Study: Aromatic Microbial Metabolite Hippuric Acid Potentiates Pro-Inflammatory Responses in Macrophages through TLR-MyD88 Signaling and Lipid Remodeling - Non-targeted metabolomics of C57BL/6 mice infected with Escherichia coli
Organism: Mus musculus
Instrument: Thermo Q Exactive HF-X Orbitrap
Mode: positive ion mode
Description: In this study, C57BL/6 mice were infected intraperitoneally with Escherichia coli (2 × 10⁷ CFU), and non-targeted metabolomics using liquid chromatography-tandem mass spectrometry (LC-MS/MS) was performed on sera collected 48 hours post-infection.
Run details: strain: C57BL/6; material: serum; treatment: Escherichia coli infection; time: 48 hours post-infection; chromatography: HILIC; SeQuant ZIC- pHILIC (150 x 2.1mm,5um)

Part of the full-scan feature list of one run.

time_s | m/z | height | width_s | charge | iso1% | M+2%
478 | 102.067 | 3.1e5 | 27 | - | - | -
478 | 283.124 | 3.1e5 | 14 | - | - | -
478 | 219.098 | 2.8e5 | 9 | - | - | -
479 | 135.102 | 6.1e6 | 24 | - | - | -
479 | 159.052 | 8.2e5 | 11 | - | - | -
480 | 59.061 | 3.2e6 | 37 | - | - | -
480 | 276.120 | 6.3e5 | 10 | - | - | -
480 | 111.067 | 3.8e5 | 42 | - | - | -
480 | 111.044 | 3.2e5 | 25 | - | - | -
481 | 144.983 | 4.0e6 | 10 | - | - | -
481 | 282.120 | 2.4e6 | 15 | - | - | -
481 | 212.100 | 1.6e6 | 28 | - | - | -
481 | 204.124 | 8.9e5 | 10 | - | - | -
481 | 112.087 | 6.6e5 | 64 | - | - | -
481 | 219.048 | 6.1e5 | 10 | - | - | -
481 | 342.203 | 5.9e5 | 19 | - | - | -
481 | 332.171 | 5.0e5 | 8 | - | - | -
481 | 129.066 | 4.9e5 | 15 | - | - | -
481 | 203.016 | 3.9e5 | 12 | - | - | -
482 | 205.069 | 1.9e6 | 11 | 1 | 14 | -
482 | 127.051 | 3.1e5 | 11 | - | - | -
482 | 212.069 | 3.1e5 | 9 | - | - | -
482 | 298.102 | 2.9e5 | 12 | - | - | -
483 | 141.114 | 4.2e6 | 33 | - | - | -
483 | 80.050 | 4.8e5 | 23 | - | - | -
483 | 300.677 | 4.2e5 | 8 | - | - | -
483 | 182.049 | 3.2e5 | 11 | - | - | -
483 | 152.100 | 3.1e5 | 25 | - | - | -
483 | 175.104 | 2.8e5 | 7 | - | - | -
484 | 259.093 | 2.3e6 | 10 | 1 | 10 | -
484 | 105.068 | 5.2e5 | 15 | - | - | -
484 | 173.137 | 2.7e5 | 44 | - | - | -
486 | 334.140 | 4.0e6 | 10 | 1 | 17 | -
486 | 197.090 | 7.5e5 | 8 | - | - | -
486 | 176.105 | 3.5e5 | 8 | - | - | -
486 | 183.087 | 3.1e5 | 7 | - | - | -
487 | 248.113 | 2.5e6 | 9 | 1 | 10 | -
487 | 146.981 | 2.0e6 | 18 | - | - | -
487 | 333.170 | 6.0e5 | 16 | - | - | -
487 | 118.123 | 5.4e5 | 19 | - | - | -
488 | 114.092 | 4.8e6 | 10 | - | - | -
488 | 88.076 | 4.7e6 | 23 | - | - | -
488 | 212.090 | 1.5e6 | 14 | - | - | -
488 | 112.076 | 6.9e5 | 11 | - | - | -
488 | 365.175 | 4.4e5 | 10 | - | - | -
488 | 113.108 | 4.0e5 | 17 | - | - | -
488 | 320.171 | 3.3e5 | 10 | - | - | -
488 | 158.082 | 3.2e5 | 24 | - | - | -
489 | 286.140 | 3.1e6 | 11 | 1 | 15 | -
489 | 284.135 | 2.8e6 | 11 | 1 | 14 | -
489 | 230.122 | 7.8e5 | 44 | - | - | -
489 | 193.134 | 5.0e5 | 70 | - | - | -
489 | 212.120 | 4.6e5 | 27 | - | - | -
489 | 202.069 | 3.7e5 | 29 | - | - | -
489 | 141.091 | 2.9e5 | 47 | - | - | -
489 | 130.967 | 2.7e5 | 32 | - | - | -
490 | 127.039 | 9.8e5 | 37 | - | - | -
491 | 180.087 | 3.9e6 | 10 | - | - | -
491 | 195.123 | 3.2e6 | 7 | - | - | -
491 | 204.124 | 2.7e6 | 5 | - | - | -
491 | 315.159 | 1.8e6 | 43 | - | - | -
491 | 163.116 | 1.4e6 | 5 | - | - | -
491 | 145.050 | 1.1e6 | 38 | - | - | -
491 | 172.173 | 1.1e6 | 6 | - | - | -
491 | 133.061 | 5.0e5 | 6 | - | - | -
491 | 292.103 | 4.0e5 | 10 | - | - | -
492 | 310.114 | 1.1e6 | 10 | 1 | 14 | -
492 | 274.093 | 8.6e5 | 10 | - | - | -
492 | 332.096 | 7.8e5 | 11 | - | - | -
492 | 423.184 | 4.1e5 | 26 | - | - | -
492 | 236.073 | 3.8e5 | 42 | - | - | -
493 | 59.061 | 3.1e6 | 7 | - | - | -
493 | 322.107 | 4.9e5 | 11 | - | - | -
493 | 314.085 | 3.7e5 | 9 | - | - | -
493 | 160.097 | 2.8e5 | 42 | - | - | -
495 | 132.066 | 1.8e6 | 11 | - | - | -
495 | 176.129 | 1.6e6 | 11 | 1 | 10 | -
495 | 208.064 | 1.1e6 | 10 | - | - | -
495 | 414.141 | 5.3e5 | 11 | - | - | -
495 | 265.086 | 4.1e5 | 9 | - | - | -
495 | 228.109 | 3.1e5 | 10 | - | - | -
495 | 210.062 | 2.7e5 | 31 | - | - | -
496 | 144.983 | 5.2e6 | 18 | 1 | 4 | -
496 | 151.097 | 3.9e6 | 12 | - | - | -
496 | 195.123 | 3.1e6 | 24 | - | - | -
496 | 85.029 | 2.1e6 | 37 | 1 | 7 | -
496 | 90.055 | 2.0e6 | 5 | - | - | -
496 | 219.027 | 1.2e6 | 24 | - | - | -
496 | 162.077 | 1.2e6 | 70 | - | - | -
496 | 163.061 | 9.4e5 | 12 | - | - | -
496 | 233.064 | 5.0e5 | 15 | - | - | -
496 | 122.085 | 2.9e5 | 5 | - | - | -
497 | 229.119 | 6.9e6 | 28 | - | - | -
497 | 135.102 | 6.6e6 | 20 | - | - | -
497 | 299.136 | 1.4e6 | 10 | 1 | 10 | -
497 | 261.122 | 3.7e5 | 20 | - | - | -
498 | 250.052 | 9.4e5 | 36 | - | - | -
499 | 90.055 | 3.1e6 | 7 | - | - | -
499 | 116.071 | 2.4e6 | 18 | - | - | -
499 | 146.981 | 2.4e6 | 15 | - | - | -
499 | 166.087 | 1.3e6 | 23 | - | - | -
499 | 215.095 | 6.1e5 | 17 | - | - | -
499 | 176.092 | 6.1e5 | 26 | - | - | -
500 | 596.218 | 3.1e5 | 7 | - | - | -
500 | 122.085 | 2.8e5 | 7 | - | - | -
500 | 283.176 | 2.7e5 | 50 | - | - | -
501 | 385.130 | 2.3e6 | 9 | 1 | 14 | -
501 | 213.095 | 1.3e6 | 63 | - | - | -
501 | 385.004 | 8.8e5 | 12 | - | - | -
501 | 212.122 | 3.5e5 | 10 | - | - | -
503 | 118.087 | 6.8e6 | 7 | - | - | -
503 | 312.117 | 2.5e6 | 10 | - | - | -
503 | 301.075 | 9.1e5 | 12 | - | - | -
503 | 64.016 | 6.4e5 | 19 | - | - | -
503 | 505.226 | 6.1e5 | 9 | - | - | -
503 | 290.124 | 5.3e5 | 11 | - | - | -
503 | 380.049 | 5.2e5 | 9 | - | - | -
503 | 351.185 | 5.1e5 | 11 | - | - | -
503 | 212.072 | 4.8e5 | 18 | - | - | -
503 | 84.045 | 4.2e5 | 10 | - | - | -
503 | 50.763 | 3.0e5 | 23 | - | - | -
503 | 245.114 | 3.0e5 | 32 | - | - | -
504 | 244.080 | 2.6e6 | 11 | - | - | -
504 | 176.972 | 9.7e5 | 27 | - | - | -
504 | 501.223 | 7.8e5 | 9 | - | - | -
504 | 276.075 | 5.4e5 | 12 | - | - | -
504 | 273.109 | 4.3e5 | 10 | - | - | -
504 | 368.113 | 2.9e5 | 7 | - | - | -
505 | 302.071 | 4.0e6 | 12 | 1 | 8 | 3
505 | 233.114 | 3.7e6 | 9 | 1 | 9 | -
505 | 383.117 | 3.1e6 | 11 | 1 | 17 | -
505 | 307.027 | 2.7e6 | 11 | - | - | -
505 | 386.147 | 2.6e6 | 25 | 1 | 14 | -
505 | 215.103 | 1.4e6 | 10 | - | - | -
505 | 134.082 | 1.2e6 | 12 | - | - | -
505 | 72.533 | 8.1e5 | 9 | - | - | -
505 | 281.031 | 7.5e5 | 11 | - | - | -
505 | 227.103 | 6.2e5 | 10 | - | - | -
505 | 263.074 | 6.1e5 | 12 | - | - | -
505 | 193.998 | 4.7e5 | 25 | - | - | -
505 | 147.077 | 4.1e5 | 46 | - | - | -
505 | 198.954 | 2.7e5 | 11 | - | - | -
506 | 391.102 | 4.2e6 | 10 | 1 | 12 | -
506 | 350.182 | 3.3e6 | 11 | - | - | -
506 | 53.024 | 1.5e6 | 28 | - | - | -
506 | 161.093 | 1.4e6 | 10 | - | - | -
506 | 72.533 | 1.1e6 | 9 | - | - | -
506 | 390.106 | 1.1e6 | 8 | - | - | -
506 | 199.201 | 9.2e5 | 20 | - | - | -
506 | 291.132 | 8.5e5 | 9 | - | - | -
506 | 306.031 | 6.3e5 | 10 | - | - | -
506 | 418.194 | 4.6e5 | 11 | - | - | -
506 | 407.076 | 4.1e5 | 10 | - | - | -
506 | 313.120 | 3.4e5 | 11 | - | - | -
506 | 168.077 | 3.1e5 | 8 | - | - | -
506 | 449.108 | 2.9e5 | 11 | - | - | -
507 | 148.097 | 1.9e6 | 10 | - | - | -
507 | 213.093 | 6.4e5 | 63 | - | - | -
507 | 385.151 | 5.5e5 | 22 | - | - | -
507 | 203.140 | 4.3e5 | 11 | - | - | -
507 | 149.129 | 3.7e5 | 6 | - | - | -
507 | 495.076 | 3.5e5 | 9 | - | - | -
507 | 469.080 | 3.0e5 | 8 | - | - | -
508 | 63.091 | 5.3e6 | 4 | - | - | -
508 | 180.087 | 4.5e6 | 19 | 1 | 9 | -
508 | 120.063 | 2.1e6 | 4 | - | - | -
508 | 53.023 | 2.0e6 | 25 | - | - | -
508 | 120.075 | 7.2e5 | 10 | - | - | -
508 | 283.042 | 5.5e5 | 10 | - | - | -
508 | 120.055 | 5.4e5 | 6 | - | - | -
508 | 212.120 | 4.9e5 | 15 | - | - | -
508 | 120.061 | 4.8e5 | 15 | - | - | -
508 | 109.029 | 4.8e5 | 23 | - | - | -
508 | 314.072 | 3.5e5 | 6 | - | - | -
508 | 304.151 | 3.3e5 | 8 | - | - | -
509 | 217.108 | 2.4e6 | 265 | - | - | -
509 | 148.004 | 2.0e6 | 29 | - | - | -
509 | 597.787 | 1.5e6 | 11 | 2 | 62 | -
509 | 276.192 | 1.3e6 | 9 | 1 | 19 | -
509 | 472.231 | 8.1e5 | 11 | 1 | 31 | -
509 | 60.081 | 5.7e5 | 18 | - | - | -
509 | 305.140 | 4.1e5 | 10 | - | - | -
509 | 404.103 | 4.0e5 | 13 | - | - | -
510 | 300.129 | 2.6e6 | 12 | - | - | -
510 | 488.179 | 1.6e6 | 9 | 1 | 18 | -
510 | 383.204 | 8.5e5 | 9 | - | - | -
510 | 523.049 | 8.0e5 | 7 | - | - | -
510 | 215.095 | 6.9e5 | 19 | - | - | -
510 | 495.110 | 6.9e5 | 7 | - | - | -
510 | 205.119 | 5.3e5 | 10 | - | - | -
510 | 220.082 | 3.3e5 | 8 | - | - | -
510 | 239.107 | 3.3e5 | 28 | - | - | -
512 | 143.049 | 6.8e6 | 4 | - | - | -
512 | 212.090 | 1.7e6 | 38 | - | - | -
512 | 121.063 | 1.2e6 | 11 | - | - | -
512 | 351.159 | 9.9e5 | 11 | - | - | -
512 | 308.115 | 8.5e5 | 7 | - | - | -
512 | 212.070 | 5.4e5 | 16 | - | - | -
512 | 487.183 | 4.0e5 | 11 | - | - | -
512 | 198.043 | 3.5e5 | 9 | - | - | -
